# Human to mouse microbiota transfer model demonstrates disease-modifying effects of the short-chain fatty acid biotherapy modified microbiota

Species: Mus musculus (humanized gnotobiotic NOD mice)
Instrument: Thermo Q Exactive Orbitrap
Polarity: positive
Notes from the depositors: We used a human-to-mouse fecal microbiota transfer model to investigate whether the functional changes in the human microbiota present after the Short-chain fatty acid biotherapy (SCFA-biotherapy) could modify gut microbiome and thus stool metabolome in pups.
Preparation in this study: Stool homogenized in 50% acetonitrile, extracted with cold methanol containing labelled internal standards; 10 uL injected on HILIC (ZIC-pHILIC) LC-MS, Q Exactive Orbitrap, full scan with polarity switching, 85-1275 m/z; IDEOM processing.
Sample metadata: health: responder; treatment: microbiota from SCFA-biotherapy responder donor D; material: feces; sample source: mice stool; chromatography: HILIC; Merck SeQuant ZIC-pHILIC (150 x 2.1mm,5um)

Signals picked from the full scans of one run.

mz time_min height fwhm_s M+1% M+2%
333.116 9.63 2.7e6 20 - -
231.115 9.63 2.6e6 40 - -
264.145 9.63 1.9e6 32 - -
132.066 9.63 1.5e6 23 - -
381.179 9.63 1.2e6 14 - -
481.303 9.63 1.2e6 20 - -
254.124 9.64 3.1e6 43 - -
170.093 9.64 2.0e6 14 - -
235.108 9.64 2.0e6 24 - -
189.088 9.64 1.7e6 22 - -
436.184 9.66 3.3e6 16 27 -
345.165 9.66 2.0e6 39 - -
317.135 9.66 1.4e6 25 - -
205.119 9.67 2.7e6 27 - -
166.050 9.67 2.4e6 14 - -
299.160 9.67 2.0e6 25 - -
286.093 9.67 2.0e6 24 - -
250.094 9.67 1.5e6 25 - -
238.083 9.69 4.9e6 16 - -
264.074 9.69 1.9e6 18 - -
100.039 9.69 1.6e6 12 - -
189.096 9.69 1.2e6 18 - -
129.066 9.69 1.2e6 18 - -
142.063 9.69 1.2e6 19 - -
320.134 9.69 1.1e6 24 - -
586.177 9.70 2.5e6 34 - -
338.146 9.70 2.5e6 31 - -
370.163 9.70 2.2e6 15 - -
212.140 9.70 1.6e6 14 - -
329.170 9.70 1.2e6 10 - -
276.134 9.70 1.1e6 21 - -
222.079 9.72 3.9e6 26 - -
210.113 9.72 3.4e6 33 - -
238.071 9.72 2.6e6 16 - -
266.114 9.72 2.0e6 15 - -
177.066 9.72 1.8e6 16 - -
278.064 9.72 1.6e6 17 - -
178.108 9.72 1.4e6 33 - -
159.121 9.72 1.1e6 13 - -
355.165 9.72 1.1e6 10 - -
